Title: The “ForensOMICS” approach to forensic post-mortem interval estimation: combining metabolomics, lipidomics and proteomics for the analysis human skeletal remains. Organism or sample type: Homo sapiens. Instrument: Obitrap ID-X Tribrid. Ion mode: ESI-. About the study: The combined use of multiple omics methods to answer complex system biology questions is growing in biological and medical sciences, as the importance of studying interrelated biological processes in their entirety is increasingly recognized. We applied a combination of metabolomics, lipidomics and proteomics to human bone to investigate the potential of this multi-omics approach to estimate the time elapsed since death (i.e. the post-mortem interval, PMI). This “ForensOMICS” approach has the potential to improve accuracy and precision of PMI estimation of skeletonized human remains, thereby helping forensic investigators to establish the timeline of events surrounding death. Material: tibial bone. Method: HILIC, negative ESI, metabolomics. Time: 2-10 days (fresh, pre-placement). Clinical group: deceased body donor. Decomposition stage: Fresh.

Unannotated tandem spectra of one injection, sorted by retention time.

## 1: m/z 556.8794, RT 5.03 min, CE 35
mz:87.058 ab:46
mz:148.956 ab:100
mz:216.943 ab:62
mz:231.811 ab:42
mz:284.931 ab:64
mz:291.931 ab:42
mz:304.074 ab:44
mz:313.245 ab:42
mz:325.374 ab:43
mz:338.950 ab:42
mz:352.917 ab:63
mz:355.037 ab:43
mz:359.777 ab:44
mz:360.006 ab:53
mz:398.102 ab:42
mz:449.369 ab:46
mz:500.830 ab:54

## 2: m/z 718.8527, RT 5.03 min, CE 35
mz:93.041 ab:40
mz:174.956 ab:100
mz:209.991 ab:38
mz:242.943 ab:69
mz:364.065 ab:53
mz:419.417 ab:41
mz:572.295 ab:41
mz:672.355 ab:57

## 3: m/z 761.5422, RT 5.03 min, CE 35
mz:93.968 ab:4
mz:144.185 ab:7
mz:154.000 ab:8
mz:168.042 ab:13
mz:181.890 ab:8
mz:215.829 ab:8
mz:701.521 ab:100

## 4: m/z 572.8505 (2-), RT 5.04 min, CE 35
mz:110.212 ab:7
mz:122.480 ab:10
mz:131.562 ab:10
mz:134.999 ab:10
mz:163.294 ab:12
mz:164.927 ab:23
mz:165.663 ab:13
mz:173.400 ab:36
mz:173.409 ab:100
mz:174.955 ab:15
mz:184.843 ab:12
mz:232.914 ab:15
mz:242.565 ab:14
mz:242.942 ab:14
mz:265.132 ab:14
mz:276.693 ab:17
mz:283.455 ab:13
mz:300.900 ab:15
mz:316.342 ab:15
mz:368.889 ab:22
mz:480.296 ab:15
mz:526.335 ab:25
mz:562.642 ab:15
mz:829.035 ab:14

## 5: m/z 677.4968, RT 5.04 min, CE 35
mz:108.959 ab:69
mz:123.834 ab:100
mz:216.976 ab:80
mz:322.798 ab:71
mz:325.917 ab:84
mz:433.897 ab:77
mz:576.506 ab:80

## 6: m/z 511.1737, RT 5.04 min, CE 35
mz:80.028 ab:32
mz:95.880 ab:28
mz:102.956 ab:67
mz:112.985 ab:43
mz:238.930 ab:50
mz:260.882 ab:40
mz:306.858 ab:33
mz:306.917 ab:70
mz:315.061 ab:55
mz:333.072 ab:100
mz:433.469 ab:36
mz:465.167 ab:76

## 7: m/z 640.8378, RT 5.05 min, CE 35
mz:148.007 ab:79
mz:179.874 ab:79
mz:252.306 ab:87
mz:275.977 ab:74
mz:299.090 ab:84
mz:426.823 ab:87
mz:592.278 ab:85
mz:626.825 ab:100

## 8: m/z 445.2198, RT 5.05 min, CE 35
mz:68.995 ab:58
mz:104.953 ab:13
mz:112.985 ab:100
mz:276.781 ab:6
mz:299.111 ab:7
mz:302.814 ab:6

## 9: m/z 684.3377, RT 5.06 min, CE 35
mz:112.026 ab:37
mz:112.985 ab:85
mz:119.046 ab:33
mz:128.139 ab:40
mz:505.319 ab:55
mz:506.320 ab:100
mz:574.953 ab:43
mz:638.417 ab:69

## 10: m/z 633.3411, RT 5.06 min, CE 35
mz:103.340 ab:7
mz:163.638 ab:7
mz:171.268 ab:8
mz:173.406 ab:100
mz:321.355 ab:7
mz:401.121 ab:8
mz:457.135 ab:9

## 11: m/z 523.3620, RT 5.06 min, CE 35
mz:98.864 ab:95
mz:98.868 ab:86
mz:112.985 ab:100
mz:185.049 ab:92
mz:205.823 ab:91

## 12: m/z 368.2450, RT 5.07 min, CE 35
mz:69.881 ab:18
mz:72.943 ab:18
mz:199.044 ab:31
mz:224.076 ab:69
mz:266.014 ab:23
mz:268.066 ab:25
mz:296.097 ab:71
mz:324.092 ab:100
mz:340.246 ab:18

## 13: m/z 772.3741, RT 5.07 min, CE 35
mz:87.015 ab:29
mz:105.071 ab:36
mz:108.104 ab:32
mz:114.857 ab:35
mz:134.827 ab:40
mz:191.058 ab:53
mz:199.090 ab:42
mz:595.386 ab:100
mz:635.707 ab:54

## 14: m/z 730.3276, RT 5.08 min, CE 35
mz:100.933 ab:40
mz:113.046 ab:19
mz:148.127 ab:20
mz:158.976 ab:51
mz:171.113 ab:19
mz:319.789 ab:21
mz:356.109 ab:21
mz:375.241 ab:26
mz:462.288 ab:91
mz:529.129 ab:20
mz:552.338 ab:66
mz:594.387 ab:94
mz:643.464 ab:21
mz:684.437 ab:100

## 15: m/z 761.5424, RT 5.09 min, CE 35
mz:92.916 ab:4
mz:104.975 ab:7
mz:107.069 ab:5
mz:127.141 ab:6
mz:168.042 ab:25
mz:211.134 ab:7
mz:392.130 ab:8
mz:448.182 ab:9
mz:512.939 ab:9
mz:606.056 ab:8
mz:701.521 ab:100

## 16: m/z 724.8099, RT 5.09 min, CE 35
mz:126.092 ab:77
mz:248.900 ab:99
mz:288.903 ab:100
mz:316.888 ab:93
mz:375.975 ab:72
mz:526.586 ab:93
mz:670.804 ab:81

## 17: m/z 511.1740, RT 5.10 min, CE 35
mz:80.104 ab:22
mz:102.956 ab:48
mz:112.985 ab:30
mz:132.971 ab:22
mz:186.099 ab:25
mz:225.280 ab:20
mz:229.937 ab:21
mz:238.931 ab:35
mz:265.215 ab:21
mz:306.917 ab:33
mz:315.061 ab:40
mz:333.072 ab:93
mz:427.872 ab:21
mz:465.169 ab:100

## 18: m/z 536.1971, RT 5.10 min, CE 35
mz:89.024 ab:43
mz:135.856 ab:30
mz:203.079 ab:31
mz:212.112 ab:32
mz:225.999 ab:76
mz:281.040 ab:31
mz:358.095 ab:100
mz:368.807 ab:34
mz:416.321 ab:29
mz:424.683 ab:30
mz:490.192 ab:72

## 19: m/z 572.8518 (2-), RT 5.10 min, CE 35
mz:109.810 ab:10
mz:123.090 ab:11
mz:147.291 ab:16
mz:147.299 ab:28
mz:147.309 ab:52
mz:147.319 ab:42
mz:147.328 ab:25
mz:147.337 ab:19
mz:147.346 ab:12
mz:149.884 ab:10
mz:155.660 ab:11
mz:164.926 ab:26
mz:170.731 ab:12
mz:173.169 ab:16
mz:173.405 ab:100
mz:174.955 ab:23
mz:242.942 ab:15
mz:246.393 ab:14
mz:250.143 ab:13
mz:253.584 ab:13
mz:300.901 ab:19
mz:332.073 ab:16
mz:368.887 ab:19
mz:380.586 ab:17
mz:388.956 ab:14
mz:526.338 ab:30
mz:639.476 ab:14
mz:782.217 ab:16

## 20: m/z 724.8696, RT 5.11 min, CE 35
mz:91.860 ab:51
mz:105.011 ab:73
mz:111.114 ab:48
mz:111.878 ab:47
mz:112.986 ab:100
mz:151.000 ab:50
mz:235.123 ab:53
mz:248.900 ab:77
mz:267.734 ab:57
mz:316.887 ab:69
mz:452.862 ab:61
mz:490.253 ab:48
mz:524.693 ab:48
mz:605.042 ab:62

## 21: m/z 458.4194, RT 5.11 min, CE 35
mz:81.909 ab:30
mz:100.933 ab:90
mz:103.900 ab:30
mz:115.920 ab:45
mz:158.975 ab:100
mz:164.105 ab:28
mz:178.794 ab:40
mz:186.929 ab:53
mz:202.199 ab:35
mz:254.916 ab:33

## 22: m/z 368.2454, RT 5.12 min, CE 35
mz:119.969 ab:16
mz:183.050 ab:28
mz:199.044 ab:27
mz:224.076 ab:55
mz:268.066 ab:38
mz:274.235 ab:16
mz:296.097 ab:53
mz:324.092 ab:100

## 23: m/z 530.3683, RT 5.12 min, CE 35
mz:84.009 ab:98
mz:174.955 ab:83
mz:320.668 ab:86
mz:337.942 ab:100
mz:383.238 ab:74

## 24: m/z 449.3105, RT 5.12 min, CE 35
mz:68.910 ab:73
mz:185.978 ab:89
mz:207.032 ab:83
mz:219.119 ab:81
mz:250.961 ab:100

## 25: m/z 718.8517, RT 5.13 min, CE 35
mz:107.884 ab:41
mz:164.010 ab:36
mz:174.956 ab:100
mz:206.790 ab:42
mz:213.801 ab:43
mz:242.943 ab:56
mz:263.002 ab:40
mz:300.717 ab:44
mz:343.956 ab:40
mz:378.920 ab:42
mz:470.835 ab:42
mz:672.360 ab:67
mz:678.436 ab:45

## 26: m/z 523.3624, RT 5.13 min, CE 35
mz:124.137 ab:98
mz:137.856 ab:83
mz:158.086 ab:99
mz:313.924 ab:97
mz:326.969 ab:100
mz:402.740 ab:100

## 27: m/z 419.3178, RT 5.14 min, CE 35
mz:89.024 ab:100
mz:148.956 ab:55
mz:165.112 ab:36
mz:211.160 ab:37
mz:275.269 ab:41

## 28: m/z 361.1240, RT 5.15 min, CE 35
mz:61.988 ab:100
mz:123.067 ab:6
mz:147.003 ab:6
mz:310.081 ab:6

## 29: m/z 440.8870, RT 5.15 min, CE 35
mz:76.900 ab:25
mz:146.960 ab:38
mz:154.138 ab:26
mz:174.955 ab:100
mz:381.387 ab:30
mz:383.424 ab:28

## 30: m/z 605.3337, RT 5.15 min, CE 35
mz:100.933 ab:100
mz:103.085 ab:21
mz:112.985 ab:30
mz:115.920 ab:46
mz:158.974 ab:76
mz:389.378 ab:21
mz:476.769 ab:21
mz:480.539 ab:21
mz:549.244 ab:21
mz:575.196 ab:22

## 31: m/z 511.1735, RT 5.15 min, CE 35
mz:84.972 ab:19
mz:85.022 ab:20
mz:100.920 ab:19
mz:102.956 ab:83
mz:127.023 ab:19
mz:238.211 ab:18
mz:238.931 ab:53
mz:240.113 ab:21
mz:247.128 ab:18
mz:260.881 ab:48
mz:306.857 ab:24
mz:306.917 ab:27
mz:315.061 ab:25
mz:333.072 ab:100
mz:381.960 ab:21
mz:401.899 ab:19
mz:465.169 ab:72

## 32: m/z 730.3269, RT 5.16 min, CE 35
mz:104.987 ab:29
mz:158.976 ab:54
mz:272.733 ab:18
mz:462.288 ab:100
mz:535.016 ab:22
mz:552.340 ab:99
mz:594.385 ab:69
mz:684.436 ab:88

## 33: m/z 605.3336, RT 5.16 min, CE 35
mz:100.933 ab:44
mz:104.966 ab:44
mz:112.985 ab:40
mz:115.920 ab:44
mz:129.975 ab:36
mz:158.975 ab:100
mz:333.957 ab:33
mz:349.004 ab:31
mz:490.298 ab:36

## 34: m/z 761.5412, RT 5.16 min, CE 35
mz:106.984 ab:25
mz:107.018 ab:27
mz:109.066 ab:22
mz:134.842 ab:27
mz:138.026 ab:37
mz:168.042 ab:45
mz:218.066 ab:32
mz:297.810 ab:40
mz:378.136 ab:39
mz:412.845 ab:40
mz:413.735 ab:40
mz:431.000 ab:41
mz:492.526 ab:48
mz:504.855 ab:44
mz:527.051 ab:39
mz:701.520 ab:100

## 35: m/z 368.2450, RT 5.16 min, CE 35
mz:79.026 ab:15
mz:105.021 ab:18
mz:105.026 ab:15
mz:137.047 ab:17
mz:155.122 ab:16
mz:183.050 ab:16
mz:224.076 ab:48
mz:242.255 ab:16
mz:266.813 ab:16
mz:268.065 ab:24
mz:280.829 ab:17
mz:286.144 ab:18
mz:296.097 ab:49
mz:324.091 ab:100

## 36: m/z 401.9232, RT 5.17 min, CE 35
mz:129.975 ab:100
mz:204.956 ab:31
mz:230.890 ab:31
mz:340.284 ab:29
mz:342.056 ab:28
mz:358.040 ab:26

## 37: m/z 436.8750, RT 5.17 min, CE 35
mz:66.987 ab:47
mz:105.043 ab:41
mz:164.926 ab:100
mz:245.154 ab:42
mz:337.021 ab:40
mz:353.676 ab:39
mz:408.487 ab:44
mz:433.675 ab:42

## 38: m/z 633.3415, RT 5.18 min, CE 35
mz:207.204 ab:90
mz:406.796 ab:87
mz:579.712 ab:93
mz:583.789 ab:100

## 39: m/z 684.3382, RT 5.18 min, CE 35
mz:91.059 ab:38
mz:112.985 ab:100
mz:389.310 ab:45
mz:392.865 ab:40
mz:399.376 ab:37
mz:449.916 ab:47
mz:506.322 ab:67
mz:634.409 ab:41
mz:638.416 ab:66

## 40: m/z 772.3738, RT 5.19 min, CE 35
mz:100.933 ab:49
mz:104.959 ab:18
mz:113.032 ab:16
mz:115.920 ab:47
mz:118.070 ab:18
mz:118.104 ab:19
mz:158.975 ab:65
mz:213.033 ab:24
mz:288.132 ab:26
mz:392.848 ab:28
mz:462.284 ab:75
mz:499.728 ab:30
mz:570.256 ab:28
mz:590.267 ab:28
mz:594.381 ab:100
mz:614.669 ab:25
mz:726.482 ab:65
mz:741.520 ab:34
mz:769.080 ab:27

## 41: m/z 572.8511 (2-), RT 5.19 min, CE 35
mz:110.199 ab:5
mz:114.864 ab:5
mz:116.832 ab:5
mz:130.349 ab:6
mz:163.787 ab:7
mz:164.926 ab:6
mz:173.406 ab:100
mz:179.081 ab:7
mz:188.012 ab:8
mz:195.701 ab:8
mz:203.585 ab:9
mz:242.942 ab:9
mz:302.393 ab:8
mz:368.889 ab:14
mz:526.334 ab:14
mz:528.299 ab:9
mz:602.333 ab:9
mz:660.288 ab:9
mz:717.875 ab:10
mz:932.216 ab:9

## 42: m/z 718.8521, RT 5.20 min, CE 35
mz:102.905 ab:44
mz:174.956 ab:100
mz:221.093 ab:46
mz:310.931 ab:59
mz:388.782 ab:51
mz:431.361 ab:48
mz:612.313 ab:48
mz:672.364 ab:63
mz:685.752 ab:49

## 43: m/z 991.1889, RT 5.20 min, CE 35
mz:101.090 ab:51
mz:102.858 ab:48
mz:104.929 ab:51
mz:120.914 ab:56
mz:121.085 ab:58
mz:124.975 ab:64
mz:160.064 ab:71
mz:167.832 ab:81
mz:200.766 ab:83
mz:205.141 ab:80
mz:206.214 ab:79
mz:229.059 ab:82
mz:262.986 ab:89
mz:400.454 ab:100
mz:614.235 ab:85

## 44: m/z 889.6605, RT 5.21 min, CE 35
mz:102.985 ab:53
mz:168.042 ab:95
mz:643.867 ab:100
mz:814.363 ab:99

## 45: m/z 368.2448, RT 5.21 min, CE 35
mz:69.956 ab:19
mz:192.214 ab:22
mz:199.044 ab:41
mz:224.076 ab:76
mz:242.015 ab:18
mz:296.096 ab:45
mz:324.092 ab:100
mz:331.254 ab:23
mz:351.964 ab:20

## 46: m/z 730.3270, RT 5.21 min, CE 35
mz:100.933 ab:24
mz:123.991 ab:17
mz:136.848 ab:21
mz:146.843 ab:16
mz:158.975 ab:36
mz:194.203 ab:18
mz:208.244 ab:17
mz:210.988 ab:17
mz:462.289 ab:70
mz:515.475 ab:20
mz:552.338 ab:58
mz:569.139 ab:21
mz:594.385 ab:50
mz:684.379 ab:25
mz:684.437 ab:100

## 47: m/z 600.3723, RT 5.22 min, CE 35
mz:112.030 ab:55
mz:148.928 ab:55
mz:191.946 ab:90
mz:205.910 ab:62
mz:416.357 ab:76
mz:554.366 ab:100
mz:582.705 ab:63
mz:598.344 ab:74

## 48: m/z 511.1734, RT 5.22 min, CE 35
mz:100.902 ab:18
mz:102.956 ab:48
mz:140.989 ab:20
mz:168.851 ab:17
mz:238.930 ab:29
mz:247.133 ab:18
mz:306.917 ab:25
mz:330.409 ab:17
mz:333.072 ab:100
mz:338.725 ab:18
mz:405.673 ab:21
mz:420.257 ab:19
mz:465.168 ab:70
mz:496.195 ab:19

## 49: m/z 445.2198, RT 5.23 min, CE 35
mz:68.995 ab:34
mz:104.953 ab:10
mz:112.985 ab:100
mz:162.100 ab:7
mz:195.976 ab:8
mz:396.139 ab:6

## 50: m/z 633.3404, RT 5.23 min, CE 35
mz:92.831 ab:9
mz:103.804 ab:11
mz:115.434 ab:12
mz:169.737 ab:10
mz:170.696 ab:12
mz:173.405 ab:100
mz:176.758 ab:10
mz:184.502 ab:11
mz:200.782 ab:9
mz:218.266 ab:11

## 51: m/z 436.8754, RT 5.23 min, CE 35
mz:68.975 ab:36
mz:70.001 ab:37
mz:90.056 ab:53
mz:126.884 ab:40
mz:164.926 ab:100
mz:224.116 ab:37
mz:317.882 ab:43
mz:386.172 ab:40
